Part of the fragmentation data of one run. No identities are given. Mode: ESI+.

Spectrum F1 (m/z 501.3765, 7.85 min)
501.377 (999) / 499.355 (24) / 322.868 (25)

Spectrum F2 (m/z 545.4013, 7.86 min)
545.402 (999) / 543.374 (21) / 338.111 (20) / 337.108 (119) / 233.080 (59)

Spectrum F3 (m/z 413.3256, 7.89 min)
413.324 (999) / 410.475 (112)

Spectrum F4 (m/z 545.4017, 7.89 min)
545.404 (999) / 543.387 (53) / 338.107 (69) / 337.105 (254) / 233.080 (56)

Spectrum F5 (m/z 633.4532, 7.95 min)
633.454 (999) / 631.449 (45) / 631.391 (25) / 599.904 (26) / 538.793 (23) / 226.950 (21)

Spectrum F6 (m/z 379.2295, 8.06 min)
355.220 (211) / 339.218 (55) / 338.206 (196) / 337.206 (999) / 320.197 (63) / 319.193 (263)

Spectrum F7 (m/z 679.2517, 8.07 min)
677.476 (57) / 622.416 (30) / 621.414 (21) / 367.141 (47) / 366.140 (194) / 365.137 (999) / 338.108 (97) / 337.204 (31) / 337.106 (575) / 280.263 (19) / 184.076 (24)

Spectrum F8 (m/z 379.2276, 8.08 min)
355.219 (220) / 338.209 (166) / 337.206 (999) / 319.196 (247)

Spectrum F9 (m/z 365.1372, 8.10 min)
365.137 (999) / 355.217 (95) / 338.213 (51) / 337.206 (554) / 319.196 (153) / 243.101 (49) / 163.077 (34) / 105.032 (49)

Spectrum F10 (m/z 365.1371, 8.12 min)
365.134 (999) / 355.207 (51) / 338.212 (111) / 337.202 (337) / 319.197 (103)

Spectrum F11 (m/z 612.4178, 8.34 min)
612.416 (999) / 609.412 (59) / 399.214 (40)

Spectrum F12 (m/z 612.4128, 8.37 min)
612.417 (999) / 609.397 (35)

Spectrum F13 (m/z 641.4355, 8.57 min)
641.436 (999) / 639.570 (35) / 639.418 (45) / 638.537 (52) / 337.110 (34)

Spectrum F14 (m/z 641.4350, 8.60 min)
641.435 (999) / 639.409 (28) / 638.546 (61) / 460.818 (49) / 337.102 (30)

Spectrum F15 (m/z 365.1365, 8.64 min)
365.136 (999) / 300.884 (77) / 226.958 (48) / 158.964 (102) / 90.977 (137)

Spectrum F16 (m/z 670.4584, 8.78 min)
670.459 (999) / 668.746 (34) / 337.102 (38)

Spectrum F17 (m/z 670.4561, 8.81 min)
670.459 (999) / 355.288 (21) / 337.105 (31) / 157.105 (19)

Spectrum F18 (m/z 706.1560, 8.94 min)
706.153 (175) / 704.617 (314) / 704.498 (19) / 703.503 (23) / 703.442 (11) / 644.015 (17) / 566.544 (12) / 563.503 (18) / 366.137 (21) / 365.136 (88) / 226.952 (45) / 185.077 (59) / 184.075 (999) / 124.999 (24)

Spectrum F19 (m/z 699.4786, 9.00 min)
699.479 (999) / 657.443 (88) / 631.469 (22) / 621.427 (19) / 563.500 (18) / 560.472 (18) / 559.472 (133) / 539.497 (17) / 538.490 (88) / 537.490 (206) / 496.334 (17) / 467.311 (18) / 447.299 (21) / 401.206 (32) / 337.108 (43) / 239.240 (22) / 226.953 (44) / 185.079 (27) / 184.074 (555) / 164.009 (269) / 120.966 (84)

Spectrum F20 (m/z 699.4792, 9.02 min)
699.478 (999) / 697.476 (16) / 658.449 (19) / 657.450 (113) / 644.012 (18) / 631.457 (16) / 563.518 (17) / 560.476 (27) / 559.474 (96) / 538.491 (38) / 537.490 (124) / 505.337 (21) / 447.304 (33) / 401.209 (20) / 337.107 (29) / 226.954 (35) / 207.212 (15) / 184.075 (485) / 164.009 (221) / 146.000 (16) / 137.131 (16) / 120.965 (71)

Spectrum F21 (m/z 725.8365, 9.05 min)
725.834 (999) / 723.487 (45) / 722.990 (17) / 722.474 (68) / 706.491 (19) / 706.154 (23) / 679.457 (21) / 668.495 (46) / 667.488 (25) / 666.487 (83) / 544.506 (33) / 543.503 (20) / 542.491 (71) / 525.852 (14) / 467.810 (20) / 447.296 (19) / 438.294 (14) / 409.273 (23) / 389.253 (20) / 380.250 (24) / 184.076 (17) / 146.983 (19)

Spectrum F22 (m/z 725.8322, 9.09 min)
725.835 (999) / 723.475 (52) / 722.475 (64) / 679.464 (32) / 668.493 (31) / 667.494 (23) / 666.489 (46) / 612.409 (16) / 544.512 (17) / 543.491 (20) / 542.494 (44) / 505.340 (15) / 496.837 (19) / 496.323 (28) / 467.314 (36) / 447.290 (20) / 438.793 (19) / 186.121 (17) / 175.136 (15) / 167.982 (20) / 157.104 (16) / 146.982 (22)

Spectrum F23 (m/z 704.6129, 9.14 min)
704.618 (486) / 702.511 (26) / 702.444 (15) / 701.504 (40) / 701.453 (16) / 700.987 (26) / 658.452 (23) / 644.008 (23) / 634.439 (15) / 566.564 (24) / 565.511 (15) / 564.510 (26) / 563.514 (62) / 560.474 (18) / 538.486 (44) / 366.142 (38) / 365.138 (106) / 226.952 (87) / 185.077 (51) / 184.075 (999) / 164.008 (40) / 158.966 (17)

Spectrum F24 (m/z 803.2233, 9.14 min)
803.223 (999) / 800.619 (26) / 800.515 (26) / 799.588 (33) / 737.497 (32) / 554.376 (35) / 525.855 (24) / 525.349 (54) / 496.329 (24) / 467.816 (31) / 467.301 (28) / 438.791 (34) / 438.293 (37) / 429.293 (21) / 409.777 (36) / 400.771 (23) / 186.125 (28) / 184.072 (24) / 157.119 (26)

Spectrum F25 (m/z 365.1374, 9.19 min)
365.138 (999) / 300.888 (58) / 243.097 (56) / 184.888 (47) / 158.964 (124) / 90.977 (336)

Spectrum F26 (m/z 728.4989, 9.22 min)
728.503 (371) / 726.837 (121) / 726.505 (371) / 726.170 (708) / 726.020 (12) / 725.836 (999) / 725.708 (14) / 725.655 (16) / 725.501 (845) / 725.167 (14) / 669.513 (14) / 668.499 (24) / 666.481 (12) / 563.508 (10) / 544.507 (24) / 543.500 (12) / 542.494 (22) / 337.107 (16) / 164.012 (11) / 146.982 (20)

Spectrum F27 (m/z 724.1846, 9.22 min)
722.478 (999) / 721.595 (326) / 680.467 (250) / 679.461 (582) / 668.505 (567) / 666.477 (535) / 563.370 (343) / 544.503 (444) / 542.497 (519) / 525.855 (364) / 525.354 (356) / 467.311 (512) / 447.290 (375) / 438.293 (404) / 409.274 (320) / 389.251 (434) / 337.104 (493) / 244.167 (277) / 186.126 (260) / 175.135 (319) / 164.008 (243) / 146.984 (489)

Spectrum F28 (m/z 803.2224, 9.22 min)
803.226 (999) / 801.528 (27) / 796.559 (17) / 795.534 (19) / 621.424 (18) / 612.421 (24) / 583.401 (22) / 554.881 (23) / 554.376 (17) / 525.857 (27) / 496.332 (34) / 495.824 (15) / 467.802 (16) / 467.307 (23) / 438.784 (15) / 438.289 (17) / 409.274 (20) / 380.247 (32) / 331.207 (16) / 226.953 (15) / 184.073 (22)

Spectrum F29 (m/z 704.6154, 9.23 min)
704.619 (467) / 702.465 (21) / 701.491 (25) / 658.438 (14) / 644.007 (20) / 564.508 (43) / 563.504 (118) / 560.469 (15) / 538.485 (17) / 366.138 (18) / 365.134 (129) / 362.928 (18) / 337.111 (20) / 226.952 (101) / 185.077 (53) / 184.074 (999) / 164.007 (27) / 158.966 (34) / 120.967 (21) / 86.097 (25)

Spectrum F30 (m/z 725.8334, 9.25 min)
725.835 (999) / 723.481 (20) / 722.472 (21) / 679.458 (19) / 669.505 (14) / 668.496 (31) / 563.504 (11) / 554.374 (11) / 544.504 (23) / 542.498 (12) / 496.832 (12) / 496.334 (19) / 467.811 (16) / 467.313 (23) / 447.293 (19) / 438.287 (22) / 409.267 (32) / 389.251 (17) / 380.248 (16) / 337.107 (37) / 146.982 (11) / 117.093 (15)

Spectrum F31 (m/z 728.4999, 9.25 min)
728.500 (363) / 726.838 (136) / 726.504 (350) / 726.169 (684) / 725.997 (10) / 725.835 (999) / 725.613 (14) / 725.501 (906) / 668.497 (34) / 666.482 (15) / 563.502 (11) / 544.510 (19) / 542.495 (13) / 337.103 (29) / 146.981 (14)

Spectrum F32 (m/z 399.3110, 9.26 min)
399.309 (999) / 337.107 (112)

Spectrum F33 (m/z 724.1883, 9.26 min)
722.478 (959) / 721.609 (303) / 679.456 (342) / 668.499 (821) / 666.489 (540) / 621.421 (267) / 563.501 (278) / 563.376 (370) / 544.500 (440) / 542.493 (393) / 525.347 (250) / 496.336 (339) / 467.811 (273) / 467.311 (403) / 447.295 (467) / 438.289 (367) / 409.272 (495) / 389.253 (515) / 337.106 (999) / 164.007 (341) / 146.982 (290) / 117.091 (421)

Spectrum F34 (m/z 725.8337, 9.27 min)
725.835 (999) / 723.482 (17) / 722.476 (20) / 679.463 (21) / 668.500 (27) / 666.481 (13) / 621.419 (13) / 544.502 (20) / 542.487 (12) / 525.349 (13) / 505.337 (12) / 496.331 (18) / 467.310 (16) / 447.294 (19) / 438.792 (13) / 438.290 (22) / 409.270 (13) / 389.250 (16) / 337.106 (38) / 164.012 (17) / 146.980 (12) / 117.092 (14)

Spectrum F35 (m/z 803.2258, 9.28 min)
803.227 (999) / 801.033 (20) / 795.525 (15) / 738.505 (15) / 670.960 (15) / 621.422 (14) / 583.389 (15) / 554.379 (20) / 525.856 (23) / 525.341 (15) / 496.838 (26) / 496.331 (19) / 467.807 (32) / 467.312 (22) / 447.296 (25) / 438.794 (15) / 409.270 (36) / 389.254 (16) / 380.250 (22) / 337.106 (25) / 184.075 (29) / 99.082 (21)

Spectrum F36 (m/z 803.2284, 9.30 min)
803.222 (999) / 801.537 (15) / 800.547 (15) / 784.207 (17) / 679.469 (14) / 554.373 (16) / 496.834 (27) / 496.330 (21) / 467.312 (27) / 447.291 (15) / 438.290 (33) / 409.766 (16) / 409.269 (21) / 389.252 (19) / 380.250 (16) / 337.108 (34) / 313.201 (14) / 233.180 (17) / 186.123 (14) / 175.134 (17) / 117.090 (18) / 99.081 (18)

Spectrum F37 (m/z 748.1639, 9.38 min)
745.489 (82) / 745.171 (27) / 744.844 (38) / 744.505 (43) / 727.181 (57) / 726.835 (165) / 726.503 (362) / 726.254 (29) / 726.175 (683) / 725.835 (999) / 725.711 (38) / 725.502 (753) / 725.427 (44) / 679.611 (49) / 678.603 (67) / 574.744 (28) / 447.295 (37) / 226.948 (31) / 200.955 (26) / 184.075 (71) / 175.133 (35) / 80.950 (26)

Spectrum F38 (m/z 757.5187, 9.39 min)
757.522 (999) / 754.623 (13) / 754.173 (13) / 737.813 (22) / 737.494 (24) / 564.389 (16) / 365.136 (14) / 226.952 (44) / 184.075 (15) / 117.091 (15)

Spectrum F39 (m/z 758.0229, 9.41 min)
758.025 (999) / 756.512 (78) / 738.486 (14) / 737.485 (21) / 690.607 (28) / 447.304 (20) / 389.248 (18) / 337.107 (11) / 226.953 (26) / 117.090 (12)

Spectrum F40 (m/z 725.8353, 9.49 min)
725.835 (999) / 723.478 (16) / 723.144 (16) / 722.808 (19) / 722.491 (10) / 679.462 (20) / 668.503 (10) / 621.417 (8) / 525.853 (9) / 525.353 (13) / 505.336 (10) / 496.835 (9) / 496.335 (14) / 467.312 (14) / 447.293 (15) / 438.793 (8) / 438.291 (17) / 409.766 (9) / 409.268 (17) / 389.252 (8) / 380.246 (11) / 186.126 (9)

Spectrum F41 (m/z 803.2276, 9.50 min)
803.225 (999) / 801.482 (19) / 801.191 (23) / 800.863 (14) / 800.511 (11) / 796.556 (11) / 795.548 (19) / 737.511 (11) / 679.466 (11) / 583.393 (11) / 554.367 (14) / 525.855 (12) / 525.350 (17) / 496.834 (9) / 496.335 (10) / 467.311 (31) / 438.296 (10) / 409.772 (9) / 409.266 (19) / 389.250 (11) / 380.250 (16) / 175.133 (9)

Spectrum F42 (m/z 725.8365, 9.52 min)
725.835 (999) / 723.481 (12) / 723.146 (11) / 722.806 (19) / 722.487 (9) / 679.466 (13) / 668.507 (9) / 583.391 (8) / 563.375 (10) / 554.373 (10) / 544.509 (8) / 525.356 (10) / 505.339 (9) / 496.334 (12) / 467.314 (13) / 447.294 (9) / 438.294 (12) / 409.769 (10) / 409.270 (20) / 175.135 (9) / 164.010 (8) / 117.091 (10)

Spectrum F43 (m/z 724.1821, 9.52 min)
722.482 (687) / 721.496 (345) / 679.460 (999) / 668.501 (418) / 563.380 (382) / 544.512 (450) / 525.854 (328) / 525.351 (425) / 496.329 (966) / 467.812 (569) / 467.309 (679) / 447.293 (469) / 438.789 (492) / 438.288 (571) / 409.773 (461) / 409.268 (514) / 389.247 (460) / 380.247 (485) / 233.177 (329) / 175.135 (334) / 164.009 (377) / 117.090 (450)

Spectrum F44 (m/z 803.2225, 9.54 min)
803.225 (999) / 801.535 (13) / 801.190 (12) / 800.866 (13) / 795.542 (10) / 621.423 (12) / 612.414 (14) / 563.387 (13) / 554.872 (12) / 525.350 (18) / 496.837 (11) / 496.335 (27) / 467.812 (12) / 467.308 (24) / 447.293 (10) / 438.294 (20) / 409.272 (16) / 389.253 (11) / 380.250 (14) / 226.956 (13) / 157.122 (13) / 117.091 (11)

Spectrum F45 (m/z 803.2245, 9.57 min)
803.226 (999) / 801.552 (12) / 801.192 (12) / 800.555 (9) / 795.547 (13) / 679.468 (14) / 621.419 (15) / 583.900 (11) / 583.395 (11) / 563.371 (10) / 554.375 (18) / 525.852 (10) / 525.361 (14) / 505.334 (10) / 496.328 (19) / 467.312 (22) / 447.294 (14) / 438.287 (16) / 409.270 (12) / 389.255 (10) / 380.250 (10) / 117.090 (12)

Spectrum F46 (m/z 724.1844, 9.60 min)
722.509 (370) / 679.461 (854) / 668.494 (310) / 621.409 (398) / 563.380 (324) / 554.376 (418) / 544.513 (300) / 525.355 (590) / 505.339 (532) / 496.332 (999) / 467.817 (395) / 467.313 (948) / 447.297 (477) / 438.796 (338) / 438.291 (829) / 409.773 (533) / 409.272 (968) / 389.253 (515) / 380.245 (469) / 186.127 (326) / 175.133 (428) / 117.091 (391)

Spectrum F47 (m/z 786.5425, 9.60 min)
786.543 (999) / 784.882 (23) / 784.547 (32) / 784.211 (62) / 783.876 (119) / 783.635 (18) / 783.550 (35) / 725.829 (12) / 621.420 (13) / 563.381 (9) / 558.808 (10) / 534.833 (10) / 505.336 (11) / 490.805 (10) / 466.865 (12) / 447.292 (10) / 398.875 (11) / 389.252 (13) / 366.139 (10) / 365.135 (17) / 184.073 (15) / 117.092 (16)

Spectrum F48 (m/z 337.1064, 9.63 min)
337.106 (999) / 335.186 (156) / 184.891 (53) / 132.990 (52)

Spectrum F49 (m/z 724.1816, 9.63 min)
722.497 (404) / 720.609 (418) / 680.464 (412) / 679.457 (734) / 621.421 (700) / 563.378 (564) / 554.375 (397) / 525.352 (619) / 505.336 (529) / 496.834 (555) / 496.331 (847) / 467.810 (461) / 467.312 (805) / 447.294 (551) / 438.794 (845) / 438.291 (999) / 409.771 (406) / 409.267 (967) / 389.249 (482) / 380.253 (796) / 351.226 (570) / 164.009 (406)

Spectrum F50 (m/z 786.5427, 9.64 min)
786.542 (999) / 784.876 (8) / 784.626 (6) / 784.534 (17) / 784.213 (23) / 783.877 (41) / 783.655 (9) / 783.542 (33) / 621.423 (7) / 563.376 (6) / 556.823 (5) / 534.849 (8) / 505.339 (7) / 447.290 (8) / 389.255 (7) / 365.134 (15) / 226.949 (8) / 184.076 (6) / 117.091 (6)

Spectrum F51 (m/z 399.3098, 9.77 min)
399.310 (999) / 397.294 (36) / 337.108 (32) / 129.990 (40)

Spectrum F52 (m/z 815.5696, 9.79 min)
815.564 (999) / 813.215 (28) / 812.879 (27) / 812.552 (49) / 812.232 (35) / 795.539 (45) / 737.510 (38) / 679.605 (33) / 679.466 (30) / 678.597 (55) / 563.375 (28) / 554.374 (33) / 525.353 (25) / 505.334 (30) / 496.840 (26) / 496.333 (38) / 467.309 (49) / 447.293 (26) / 438.792 (26) / 337.109 (42) / 313.199 (27) / 115.076 (28)

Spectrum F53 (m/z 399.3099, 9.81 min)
399.310 (999) / 397.328 (55) / 337.103 (32) / 129.987 (119)

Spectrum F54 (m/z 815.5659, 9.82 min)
815.564 (999) / 812.896 (26) / 812.555 (30) / 812.221 (20) / 795.541 (20) / 737.503 (21) / 679.616 (17) / 679.458 (30) / 678.604 (44) / 525.857 (17) / 525.355 (18) / 505.332 (15) / 496.335 (17) / 467.812 (19) / 467.314 (15) / 447.296 (27) / 409.268 (16) / 380.246 (20) / 337.107 (32) / 175.135 (15) / 157.124 (16) / 117.091 (24)

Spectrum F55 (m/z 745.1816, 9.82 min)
745.183 (999) / 743.570 (31) / 742.823 (33) / 742.489 (59) / 742.153 (31) / 741.589 (26) / 727.166 (22) / 726.828 (88) / 726.506 (230) / 726.169 (430) / 725.833 (827) / 725.503 (812) / 725.411 (23) / 679.610 (109) / 678.602 (205) / 675.617 (56) / 674.602 (88) / 496.822 (24) / 389.254 (29) / 265.967 (28) / 226.951 (89) / 117.092 (25)

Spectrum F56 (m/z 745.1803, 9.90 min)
745.181 (999) / 743.573 (12) / 742.146 (20) / 741.836 (12) / 727.174 (18) / 726.837 (23) / 726.507 (96) / 726.167 (166) / 725.835 (300) / 725.502 (262) / 679.604 (19) / 679.465 (21) / 678.606 (75) / 674.615 (18) / 467.807 (20) / 467.315 (15) / 447.292 (15) / 438.292 (24) / 409.268 (21) / 389.245 (16) / 351.232 (13) / 226.951 (35)

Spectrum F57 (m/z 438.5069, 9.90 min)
438.505 (999) / 435.272 (34) / 240.920 (35)

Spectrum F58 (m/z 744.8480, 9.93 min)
744.847 (999) / 742.506 (18) / 737.507 (11) / 726.828 (18) / 726.504 (73) / 726.172 (186) / 725.836 (224) / 725.500 (202) / 679.608 (16) / 679.475 (12) / 678.605 (35) / 674.613 (11) / 583.399 (13) / 525.350 (18) / 496.331 (16) / 467.312 (21) / 447.292 (16) / 409.273 (19) / 351.226 (18) / 265.967 (13) / 226.953 (19) / 158.968 (17)

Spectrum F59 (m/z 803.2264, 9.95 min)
803.225 (999) / 801.552 (14) / 801.041 (18) / 800.538 (21) / 795.541 (8) / 737.501 (8) / 583.398 (8) / 554.878 (6) / 554.373 (10) / 525.859 (10) / 525.354 (14) / 496.829 (10) / 496.330 (21) / 467.816 (8) / 467.312 (19) / 447.292 (8) / 438.787 (7) / 438.293 (20) / 409.769 (8) / 409.268 (14) / 389.259 (7) / 380.249 (11)

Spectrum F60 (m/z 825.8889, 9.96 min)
824.239 (33) / 823.570 (72) / 823.234 (65) / 822.907 (247) / 822.568 (227) / 822.239 (172) / 821.901 (40) / 804.566 (53) / 804.224 (223) / 803.896 (492) / 803.559 (866) / 803.486 (65) / 803.424 (26) / 803.225 (999) / 802.890 (932) / 625.417 (29) / 352.902 (34) / 283.262 (25) / 226.951 (100) / 218.920 (28) / 216.925 (26) / 175.133 (28)

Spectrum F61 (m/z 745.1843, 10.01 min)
745.183 (999) / 743.569 (8) / 742.505 (10) / 741.830 (12) / 726.505 (27) / 726.166 (32) / 725.837 (62) / 725.499 (76) / 678.605 (12) / 621.421 (11) / 554.373 (15) / 525.855 (11) / 525.354 (13) / 505.333 (11) / 496.835 (9) / 496.325 (11) / 467.313 (25) / 438.287 (15) / 409.270 (17) / 380.249 (10) / 226.954 (15) / 117.092 (9)

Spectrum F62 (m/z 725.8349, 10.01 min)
725.835 (999) / 723.487 (11) / 722.485 (11) / 720.502 (8) / 703.467 (10) / 702.788 (10) / 680.465 (7) / 621.422 (7) / 612.418 (10) / 563.371 (9) / 554.369 (10) / 525.358 (9) / 496.831 (12) / 496.331 (7) / 447.294 (13) / 438.792 (7) / 438.290 (13) / 409.767 (8) / 409.261 (8) / 351.234 (7) / 226.951 (13) / 158.964 (9)

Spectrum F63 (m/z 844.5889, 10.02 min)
844.586 (999) / 842.923 (69) / 842.679 (19) / 842.590 (109) / 842.435 (12) / 842.252 (212) / 842.026 (9) / 841.920 (336) / 841.679 (25) / 841.585 (238) / 841.487 (9) / 841.086 (9) / 840.874 (9) / 822.907 (10) / 803.894 (10) / 803.564 (21) / 803.228 (62) / 802.890 (44) / 679.457 (9) / 505.334 (12) / 226.954 (14) / 59.050 (8)

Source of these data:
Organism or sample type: Homo sapiens
Instrument: impact
Method: C18 RP-UHPLC, positive mode, Bruker Maxis Impact
Material: Urine
Study: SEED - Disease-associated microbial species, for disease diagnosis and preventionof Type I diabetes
